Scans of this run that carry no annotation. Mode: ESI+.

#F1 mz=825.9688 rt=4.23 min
mass:
397.3075 415.3186 416.3218 433.3291 434.3327 435.3351 451.3393 452.3438 469.3501 495.2769 513.2864 514.2889 531.2959 549.3063
intensity:
11 92 29 100 30 6 17 5 14 12 19 6 9 9

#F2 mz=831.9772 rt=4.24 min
mass:
415.3197 416.3215 433.3294 434.3348 451.3418 469.3508 470.3533 473.3203 486.3779 491.3338 492.3332 513.2881 566.3337 571.2911
intensity:
100 26 89 27 23 36 12 35 15 49 13 19 15 20

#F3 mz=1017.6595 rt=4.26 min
mass:
253.1954 397.3103 398.3074 415.3193 416.3246 433.3303 434.3297 435.3582 451.3448 452.3329 469.3440 470.3589 937.6931 938.7244
intensity:
6 27 9 100 33 66 17 7 23 11 15 13 7 5

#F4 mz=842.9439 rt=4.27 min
mass:
397.3053 415.3195 416.3222 433.3308 434.3327 435.3416 451.3456 469.3514 473.3289 491.3328 513.2911 566.3355 571.2921 587.2607
intensity:
15 100 39 73 30 8 11 18 21 43 12 10 12 9

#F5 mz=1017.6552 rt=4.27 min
mass:
253.1914 397.3075 415.3208 416.3156 433.3298 434.2827 434.3341 451.2848 451.3366 452.3499 469.3167 469.3492 495.2799 937.7197
intensity:
6 12 100 20 63 6 24 8 14 8 9 17 5 5

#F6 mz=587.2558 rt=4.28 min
mass:
413.2371 431.2534 491.3224 507.2858 508.2425 533.2374 539.2457 551.2162 551.2421 558.0125 569.2518 570.2117 570.2437 587.2573
intensity:
2 2 3 2 2 2 2 2 3 4 10 2 3 100

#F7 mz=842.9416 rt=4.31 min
mass:
397.3097 415.3194 416.3250 433.3286 434.3338 451.3345 469.3475 473.3206 491.3385 495.2745 513.2831 566.3395 571.2867 587.2615
intensity:
17 100 33 79 34 12 18 25 26 12 14 12 12 10

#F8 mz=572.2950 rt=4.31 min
mass:
473.3225 474.3236 491.3330 492.3369 493.3356
intensity:
21 7 100 29 6

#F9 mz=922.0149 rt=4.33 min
mass:
397.3076 415.3251 416.3236 433.3289 434.3309 451.3356 469.3525 473.3263 491.3325 513.2864 531.2966 549.2962 571.2927 922.0123
intensity:
9 36 14 52 13 15 10 13 22 13 6 9 17 100

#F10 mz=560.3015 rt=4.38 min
mass:
159.1013 253.1953 397.3096 398.3110 415.3150 416.3227 417.3227 433.3301 434.3357 473.3213 474.3299 491.3330 492.3357 493.3384
intensity:
4 9 10 6 55 15 4 27 8 39 16 100 26 8

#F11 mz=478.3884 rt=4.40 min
mass:
105.0670 107.0642 109.0994 126.0503 157.1035 199.1472 200.0429 210.1216 314.1131 458.3715 475.2783 476.2736 476.3740 478.3919
intensity:
6 5 6 5 6 6 5 5 5 6 5 6 12 100

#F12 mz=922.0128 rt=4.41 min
mass:
375.1968 415.3197 416.3141 433.3303 434.3342 451.3344 469.3558 473.3267 491.3321 513.2930 549.3073 571.2919 572.3005 922.0146
intensity:
10 49 13 36 15 13 9 9 19 9 6 10 6 100

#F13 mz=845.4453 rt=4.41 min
mass:
397.3118 415.3196 416.3246 433.3297 434.3363 469.3416 473.3251 474.3242 486.3724 491.3372 492.3376 513.2854 571.2888 572.2980
intensity:
12 100 30 81 29 12 58 14 14 84 17 12 31 16

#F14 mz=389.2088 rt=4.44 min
mass:
102.0365 145.0609 149.0244 162.0227 177.0320 183.1224 200.1467 226.1628 227.1685 268.1757 327.0783 328.0826 329.1885 330.1900
intensity:
12 12 10 15 31 9 45 100 8 8 16 8 91 15

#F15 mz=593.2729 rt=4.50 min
mass:
142.9367 254.2006 339.2491 415.3230 416.3285 417.3460 445.2666 459.2774 460.2855 473.3319 491.3354 587.2574 591.2496 593.2731
intensity:
5 3 2 4 10 3 3 5 2 2 4 4 6 100

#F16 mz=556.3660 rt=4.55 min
mass:
138.0200 138.0668 413.2878 485.3077 502.2938 502.3399 503.3485 504.3328 520.2956 520.3519 521.3498 538.3674 539.3616 556.3707
intensity:
13 17 8 7 16 60 28 8 11 47 17 40 15 100

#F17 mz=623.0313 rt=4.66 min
mass:
331.9514 351.9555 393.9753 413.9758 415.9727 455.9895 457.9822 475.9926 477.9899 540.0068 541.0080 558.0132 621.3264 623.0310
intensity:
12 10 20 16 14 16 9 25 44 100 10 29 41 93

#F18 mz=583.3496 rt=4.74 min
mass:
159.1211 184.0765 199.1456 275.1049 419.2004 421.2150 423.2382 435.2384 449.2813 475.2679 529.3153 530.3246 531.3145 569.2300
intensity:
11 6 5 5 8 10 6 6 8 6 100 39 10 7

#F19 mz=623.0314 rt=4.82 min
mass:
331.9512 351.9584 353.9520 393.9691 413.9766 415.9732 455.9875 475.9919 477.9897 478.9870 540.0060 541.0128 558.0157 623.0322
intensity:
13 8 6 20 15 16 20 22 40 6 100 14 35 100

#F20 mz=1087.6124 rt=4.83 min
mass:
417.3342 457.3259 470.3874 475.3374 476.3385 497.2944 498.2860 515.2954 533.3088 550.3388 551.3430 555.2938 556.2957 1007.6531
intensity:
33 40 13 40 17 31 12 12 20 18 12 100 27 18

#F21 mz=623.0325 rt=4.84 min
mass:
287.9463 289.9412 331.9520 351.9573 393.9693 413.9741 415.9709 455.9869 475.9904 477.9881 540.0042 541.0078 558.0168 623.0333
intensity:
7 7 14 11 20 13 18 25 24 36 100 12 30 96

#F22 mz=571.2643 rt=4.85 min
mass:
457.3328 458.3322 473.3187 474.3145 475.3411 476.3469 491.3330 492.3351 517.2288 535.2325 553.1774 553.2507 554.2639 571.2568
intensity:
15 5 14 7 30 8 55 18 3 5 3 16 4 100

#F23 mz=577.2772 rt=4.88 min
mass:
95.0838 142.9363 148.0035 251.1749 253.1941 365.3214 383.3315 457.3220 492.3312 504.3122 541.2474 575.1813 575.2563 577.2780
intensity:
3 14 3 3 4 3 3 4 4 4 3 3 15 100

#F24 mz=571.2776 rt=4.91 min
mass:
441.3266 453.3325 454.3371 457.3314 471.3422 472.3498 473.3261 475.3268 489.3552 490.3531 491.3333 492.3366 493.3366 569.2466
intensity:
16 45 14 9 80 27 31 10 100 34 78 23 9 14

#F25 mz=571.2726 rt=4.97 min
mass:
453.3314 454.3198 457.3287 471.3460 472.3402 473.3257 474.3307 475.3266 489.3546 490.3585 491.3332 492.3373 493.3328 553.2519
intensity:
20 5 9 37 13 22 7 5 42 18 100 29 5 8

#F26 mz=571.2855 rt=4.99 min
mass:
453.3359 454.3191 471.3392 472.3477 473.3214 474.3319 475.3329 489.3506 490.3440 490.3679 491.3337 492.3362 493.3348 553.2407
intensity:
23 4 38 15 32 7 12 40 14 14 100 37 5 5

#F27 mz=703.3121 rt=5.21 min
mass:
142.9369 184.0726 199.0203 215.1846 216.9847 217.0306 218.0210 262.8893 367.3261 509.2802 583.3705 584.3483 585.3584 605.3389
intensity:
100 29 19 5 5 50 5 5 5 4 10 9 4 11

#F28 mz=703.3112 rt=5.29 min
mass:
142.9375 181.0104 184.0710 199.0202 200.0171 217.0337 262.8848 367.3391 583.2723 583.3589 584.3536 605.3353 606.3422 644.0117
intensity:
100 5 24 45 5 13 7 8 5 34 10 17 7 9

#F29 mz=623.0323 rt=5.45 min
mass:
287.9496 289.9428 331.9554 351.9599 393.9679 413.9731 415.9673 455.9862 475.9957 477.9874 540.0035 541.0063 558.0184 623.0303
intensity:
6 7 9 8 21 10 16 19 17 41 100 10 32 88

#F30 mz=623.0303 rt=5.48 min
mass:
331.9501 351.9618 373.9637 393.9724 413.9781 415.9753 455.9847 457.9781 475.9940 477.9850 540.0035 540.9991 558.0156 623.0312
intensity:
12 10 7 23 16 13 14 7 21 38 100 11 29 85

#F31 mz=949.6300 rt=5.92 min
mass:
104.1054 184.0725 313.2747 454.2914 459.2480 460.2531 478.3228 496.3395 497.3382 498.3478 518.3216 519.3255 520.3323
intensity:
39 33 7 4 36 10 6 87 22 5 100 27 5

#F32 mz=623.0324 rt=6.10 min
mass:
184.0734 289.9503 331.9514 351.9575 393.9626 413.9800 415.9752 455.9857 475.9953 477.9905 540.0040 541.0130 558.0196 623.0330
intensity:
10 8 9 13 20 16 22 23 18 35 90 13 23 100

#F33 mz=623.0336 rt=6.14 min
mass:
184.0709 331.9476 351.9574 353.9601 393.9714 413.9747 415.9747 455.9870 475.9945 477.9875 540.0081 541.0115 558.0101 623.0267
intensity:
12 15 10 8 26 16 12 19 18 41 97 13 27 100

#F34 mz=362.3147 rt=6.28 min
mass:
113.0539 114.0582 124.0490 126.0644 138.0628 139.0737 140.0766 152.0790 236.1627 278.2647 292.3018 320.2995 334.3099 362.3124
intensity:
2 2 3 7 7 24 6 8 2 1 9 2 3 100

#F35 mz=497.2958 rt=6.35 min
mass:
104.1058 124.9977 155.0112 168.0068 184.0723 185.0735 224.0293 239.2386 257.2421 313.2697 314.2733
intensity:
5 6 10 5 59 4 36 10 4 100 33

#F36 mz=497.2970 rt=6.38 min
mass:
104.1082 109.1039 155.0105 184.0718 185.0791 224.0314 313.1945 313.2715 314.2749
intensity:
12 8 14 78 5 33 5 100 22

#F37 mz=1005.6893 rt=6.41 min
mass:
104.1067 184.0736 341.3065 421.2750 482.3204 506.3613 519.2807 524.2784 524.3718 525.3687 526.2206 526.2854 527.2907 546.3542
intensity:
6 36 16 6 13 5 6 9 100 26 6 24 8 7

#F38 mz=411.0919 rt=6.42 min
mass:
114.0635 170.0431 223.0613 224.0555 225.0421 226.0445 226.9932 227.0331 228.0384 301.0698 302.0584 376.3105 394.2946 411.0909
intensity:
10 5 5 6 16 6 5 12 9 12 6 4 6 100

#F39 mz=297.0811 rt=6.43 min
mass:
225.0412 226.0302 227.0247 248.9911 265.0199 266.0262 266.9987 267.9957 268.9698 281.0417 282.9551 283.0268 284.0266 285.0186
intensity:
29 13 10 11 12 8 35 18 6 21 9 100 26 13

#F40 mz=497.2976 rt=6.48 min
mass:
104.1049 109.0984 125.0007 137.1332 162.0179 179.0457 184.0728 185.0743 313.2315 313.2621 314.2742 324.3228 355.3177 356.3203
intensity:
7 5 7 7 15 16 61 6 6 11 6 22 100 18

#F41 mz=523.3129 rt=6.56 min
mass:
98.9831 104.1043 155.0092 173.0196 184.0724 339.2840 341.3023 342.2985 354.2972
intensity:
9 8 12 7 28 14 100 7 13

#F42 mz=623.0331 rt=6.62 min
mass:
269.9356 331.9530 351.9560 393.9711 413.9745 415.9714 455.9914 457.9820 475.9973 477.9890 540.0045 541.0054 558.0178 623.0292
intensity:
8 14 11 29 13 14 22 8 32 40 100 17 29 85

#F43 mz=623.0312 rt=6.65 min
mass:
289.9460 290.9232 331.9453 353.9557 393.9698 413.9782 415.9680 455.9863 475.9973 477.9877 540.0059 541.0169 558.0168 623.0332
intensity:
9 9 10 9 24 18 16 21 21 38 100 10 28 78

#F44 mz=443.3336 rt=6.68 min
mass:
105.0701 133.1037 184.0706 328.2869 443.3336
intensity:
4 5 10 5 100

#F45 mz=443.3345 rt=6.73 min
mass:
105.0709 121.0755 135.0026 141.0557 165.0984 184.0730 209.9923 236.9548 247.1263 344.9713 414.3395 441.3756 443.3321
intensity:
3 4 3 3 3 26 3 3 3 3 5 3 100

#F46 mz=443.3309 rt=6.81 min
mass:
137.0643 168.1201 169.1003 184.0677 423.2242 441.2797 443.3353
intensity:
5 4 4 9 4 4 100

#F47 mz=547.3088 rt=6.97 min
mass:
109.0342 120.9650 140.0688 164.0073 189.9849 194.9995 207.0145 207.9916 341.3056 342.3039 397.3182 415.3165 461.2598 462.2752
intensity:
10 18 13 12 33 22 100 12 56 13 12 10 32 10

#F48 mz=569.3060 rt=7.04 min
mass:
131.0441 132.0513 142.9444 177.0012 226.9556 228.9901 341.3046 342.3080 465.2252 473.3250 483.2403 491.3289 492.3366 499.3712
intensity:
100 6 6 7 5 6 40 13 6 6 9 19 9 9

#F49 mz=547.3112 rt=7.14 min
mass:
120.9653 189.9838 195.0008 207.0121 341.3029 342.3083 381.2885 443.2452 461.2622 462.2623 463.2722 530.2866 531.2852 545.4012
intensity:
11 17 14 24 63 17 7 11 100 17 8 14 7 25

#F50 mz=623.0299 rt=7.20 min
mass:
125.9927 331.9535 351.9589 393.9658 413.9720 415.9605 455.9881 475.9908 477.9883 478.9805 540.0060 541.0076 558.0164 623.0305
intensity:
10 16 9 19 22 11 14 21 29 7 100 18 37 78

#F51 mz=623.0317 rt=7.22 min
mass:
289.9446 331.9475 351.9597 393.9709 413.9740 415.9727 455.9872 475.9940 477.9880 539.9249 540.0042 541.0092 558.0084 623.0332
intensity:
11 11 11 18 18 13 21 21 40 9 87 9 29 100

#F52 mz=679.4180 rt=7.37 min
mass:
127.0818 134.9969 184.0730 185.0772 186.0641 200.9503 267.1296 323.1887 335.2206 365.1364 375.2291 401.2283 665.2622 679.4172
intensity:
2 2 8 2 1 2 2 2 3 2 2 2 3 100

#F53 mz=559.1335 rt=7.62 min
mass:
189.9740 207.0095 225.0400 225.0621 276.2332 285.0093 299.0679 355.3177 357.0596 358.0775 457.2635 475.2914 476.2613 559.1280
intensity:
2 2 3 2 1 2 2 2 2 2 1 4 1 100

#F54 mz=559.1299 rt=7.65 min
mass:
223.0624 225.0574 226.0405 227.0420 285.0093 286.0103 287.0061 299.0644 300.0616 301.0594 355.0639 357.0658 358.0668 559.1297
intensity:
3 3 2 2 2 2 2 2 2 2 1 4 1 100

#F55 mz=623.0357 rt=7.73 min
mass:
331.9528 351.9530 353.9599 393.9691 413.9768 415.9753 455.9962 475.9612 475.9987 477.9847 540.0085 541.0059 558.0170 623.0283
intensity:
15 11 9 23 11 10 21 14 19 45 90 13 26 100

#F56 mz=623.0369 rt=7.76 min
mass:
290.9278 331.9522 351.9641 391.9713 393.9731 413.9749 415.9735 455.9861 475.9905 477.9854 540.0055 558.0087 621.1049 623.0330
intensity:
17 19 16 11 27 16 17 17 21 39 99 31 13 100

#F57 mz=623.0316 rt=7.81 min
mass:
331.9554 351.9577 393.9712 413.9799 415.9697 416.9579 455.9803 475.9966 477.9919 540.0048 558.0211 620.1046 621.0982 623.0342
intensity:
19 14 23 25 15 11 21 26 47 100 31 19 10 88

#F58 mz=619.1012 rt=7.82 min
mass:
331.9451 333.9482 349.9700 354.9478 393.9679 413.9789 415.9737 455.9865 457.9852 475.9910 477.9916 539.9240 540.0106 558.0161
intensity:
18 12 10 9 20 12 16 24 13 32 38 10 100 46

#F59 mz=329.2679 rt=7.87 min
mass:
124.9959 184.0712 185.0727 228.2315 264.2137 264.2663 265.2703
intensity:
7 100 9 4 4 59 16

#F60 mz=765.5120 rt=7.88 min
mass:
146.9822 184.0724 514.3193 514.3937 514.4596 515.4607 516.4764 638.4525 639.4471 640.4592 697.5223 698.5302 699.5339 708.5053
intensity:
41 89 5 15 75 34 5 100 42 8 58 23 12 6

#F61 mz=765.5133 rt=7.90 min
mass:
146.9803 184.0718 185.0696 514.3415 514.4558 515.4607 516.4431 516.4746 638.4489 639.4526 640.4466 697.5232 698.5280 699.5320
intensity:
29 57 6 5 92 38 6 12 100 40 7 55 25 7

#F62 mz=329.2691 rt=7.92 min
mass:
124.9990 184.0724 185.0757 264.2672 265.2615
intensity:
6 100 6 57 10

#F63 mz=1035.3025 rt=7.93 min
mass:
184.0729 638.4510 639.4560 697.5258 698.5243 699.5289
intensity:
5 22 8 100 48 10

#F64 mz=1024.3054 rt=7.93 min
mass:
184.0716 185.0745 638.4523 639.4590 675.5446 676.5490 697.5240 698.5305 699.5367
intensity:
100 6 9 5 28 12 49 18 5

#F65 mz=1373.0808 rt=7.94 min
mass:
184.0686 638.4568 697.5264 698.5331 699.4635 699.5226 1373.0734
intensity:
5 6 100 36 5 9 18

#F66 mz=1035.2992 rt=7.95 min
mass:
514.4628 638.4459 639.4478 697.4131 697.5237 698.5285 699.5289
intensity:
6 20 9 9 100 46 11

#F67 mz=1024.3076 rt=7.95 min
mass:
184.0730 185.0732 638.4484 675.5420 676.5415 697.5240 698.5263 699.5355
intensity:
100 6 11 22 11 55 18 5

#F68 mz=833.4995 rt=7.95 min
mass:
146.9801 184.0719 185.0748 514.4576 515.4584 638.4500 639.4478 697.5259 698.5215
intensity:
7 100 7 22 5 24 9 23 8

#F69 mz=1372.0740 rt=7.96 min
mass:
104.1068 198.0876 638.4462 675.5507 697.5285 698.5285 699.5425 1372.0680
intensity:
5 8 10 5 100 36 8 18

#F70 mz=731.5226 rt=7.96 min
mass:
146.9819 184.0722 185.0797 339.2910 514.4490 515.4343 515.4680 638.3889 638.4604 639.4548 697.5209 698.5172
intensity:
6 100 9 13 31 6 10 7 18 9 12 8

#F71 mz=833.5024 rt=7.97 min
mass:
184.0727 185.0750 514.4615 515.4647 638.4491 639.4586 651.5309 697.5140 698.5264
intensity:
100 5 15 8 20 7 4 12 6

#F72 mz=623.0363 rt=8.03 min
mass:
289.9450 331.9427 393.9670 413.9818 415.9492 415.9745 455.9853 475.9886 477.9902 540.0073 541.0071 558.0005 621.0985 623.0303
intensity:
15 16 29 15 11 14 13 23 43 100 12 23 15 84

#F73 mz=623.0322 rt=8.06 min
mass:
331.9554 351.9603 373.9683 393.9683 413.9666 415.9691 455.9819 475.9908 477.9923 540.0050 558.0132 620.0963 621.1047 623.0303
intensity:
17 13 11 19 13 15 13 23 43 100 32 16 21 79

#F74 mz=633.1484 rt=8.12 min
mass:
223.0625 224.0621 225.0438 227.0433 285.0105 287.0009 300.0513 301.0581 356.0654 357.0670 358.0587 360.0397 361.0152 633.1469
intensity:
2 1 1 1 1 1 1 1 2 2 1 1 1 100

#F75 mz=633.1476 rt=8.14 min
mass:
223.0604 224.0617 225.0412 285.0041 287.0032 299.0593 301.0562 355.0627 356.0677 357.0628 358.0609 359.0302 361.0244 633.1462
intensity:
2 1 2 1 1 1 3 2 2 4 1 1 1 100

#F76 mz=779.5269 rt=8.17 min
mass:
146.9796 184.0727 488.4806 528.3821 528.4719 529.4749 652.4665 653.3759 653.4664 654.4882 711.4088 711.5400 712.5438 713.5453
intensity:
29 56 7 8 96 39 100 8 40 10 6 92 34 12

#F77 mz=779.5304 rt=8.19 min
mass:
146.9804 184.0721 391.2804 393.2961 413.2632 528.3806 528.4762 529.4809 652.4694 653.4717 654.4763 711.5394 712.4636 712.5502
intensity:
24 46 13 7 21 8 100 32 95 34 9 73 6 21

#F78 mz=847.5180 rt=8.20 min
mass:
184.0741 185.0739 477.3201 528.4686 652.3604 652.4715 653.4858 665.4653 711.3766 711.5459 712.5436 713.5503 844.5339
intensity:
35 5 7 12 5 40 12 6 5 100 34 10 4

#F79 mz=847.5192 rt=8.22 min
mass:
146.9794 184.0713 477.3204 528.4738 529.4721 652.4682 653.4090 653.4674 654.4645 665.4319 711.3670 711.5424 712.5392 713.5479
intensity:
23 46 7 89 22 100 12 38 9 6 6 95 29 10

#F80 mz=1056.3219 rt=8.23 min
mass:
184.0732 528.4814 652.4526 653.4675 697.4626 698.5261 711.5392 712.4298 712.5463 713.4963 713.5463 714.5310
intensity:
10 4 16 6 5 4 100 7 49 6 13 5

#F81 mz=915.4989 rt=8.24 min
mass:
146.9843 184.0744 259.1631 506.4979 528.4067 528.4769 529.4740 652.4671 653.3600 653.4728 711.4334 711.5396 712.5469 713.5496
intensity:
6 9 7 6 8 29 12 57 6 10 11 100 40 10

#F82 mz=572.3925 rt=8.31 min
mass:
202.1227 220.1319 248.1244 266.1380 284.2969 317.1586 348.1400 400.2424 460.2234 460.2587 512.3781 513.3766 569.5646 572.3881
intensity:
27 26 48 38 14 13 18 33 14 25 27 14 17 100

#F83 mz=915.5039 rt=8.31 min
mass:
146.9821 184.0677 200.9499 259.1659 528.4697 529.4830 652.4560 653.4138 653.4755 711.4042 711.4418 711.5391 712.5291 713.5500
intensity:
14 22 11 19 27 22 69 17 23 9 10 100 29 12

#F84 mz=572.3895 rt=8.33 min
mass:
175.1115 202.1198 220.1338 248.1257 266.1384 312.2947 400.2425 460.2058 460.2661 461.2650 491.3383 512.3497 513.3760 572.3891
intensity:
17 30 9 16 42 13 32 12 36 18 17 29 12 100

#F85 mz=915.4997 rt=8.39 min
mass:
146.9773 184.0714 200.9443 226.9482 310.9120 528.4633 529.4539 599.5010 652.4679 653.4609 654.5009 711.5321 712.5403 713.5283
intensity:
12 17 12 11 10 20 11 10 54 26 10 100 56 18

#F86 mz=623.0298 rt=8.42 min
mass:
331.9551 351.9521 393.9673 415.9684 455.9824 475.9941 476.9847 477.9695 478.9931 540.0071 541.0111 557.9761 558.0150 623.0277
intensity:
11 10 18 25 22 21 9 30 11 100 12 11 40 58

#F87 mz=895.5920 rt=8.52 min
mass:
184.0730 217.0351 719.5579 720.4555 720.5601 721.5667 895.5915
intensity:
4 5 100 4 45 13 13

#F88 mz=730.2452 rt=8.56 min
mass:
146.9782 184.0699 185.0732 285.0351 299.0628 339.2830 355.0669 467.0954 468.1033 541.1123 542.1169 543.4672 543.4995 667.4700
intensity:
11 100 9 15 8 8 7 29 9 18 11 9 10 7

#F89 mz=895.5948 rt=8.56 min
mass:
184.0737 200.9468 217.0388 226.9540 316.8609 420.9006 528.4651 599.5276 717.4883 719.4285 719.5557 720.5560 721.5447 895.5848
intensity:
37 6 6 7 6 7 6 6 10 7 100 48 13 14

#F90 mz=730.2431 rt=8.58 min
mass:
146.9799 184.0726 185.0740 226.9553 285.0360 339.2838 355.0754 359.0539 467.0762 467.1107 541.1451 542.1289 543.1214 543.4981
intensity:
9 100 7 6 12 13 6 6 7 7 8 12 8 11

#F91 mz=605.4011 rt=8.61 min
mass:
161.0605 179.0715 197.0793 200.9505 207.0673 225.0725 226.0779 433.2565 493.2750 545.3870 546.3771 602.4330 603.4532 605.3994
intensity:
8 11 12 15 23 78 13 17 17 27 10 8 9 100

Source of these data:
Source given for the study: animalia
Instrument: maXis
Preparation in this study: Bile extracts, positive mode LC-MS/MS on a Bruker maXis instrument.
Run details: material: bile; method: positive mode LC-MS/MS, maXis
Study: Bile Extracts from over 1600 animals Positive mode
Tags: Bile Acids, Animals, Bile Salts
Repository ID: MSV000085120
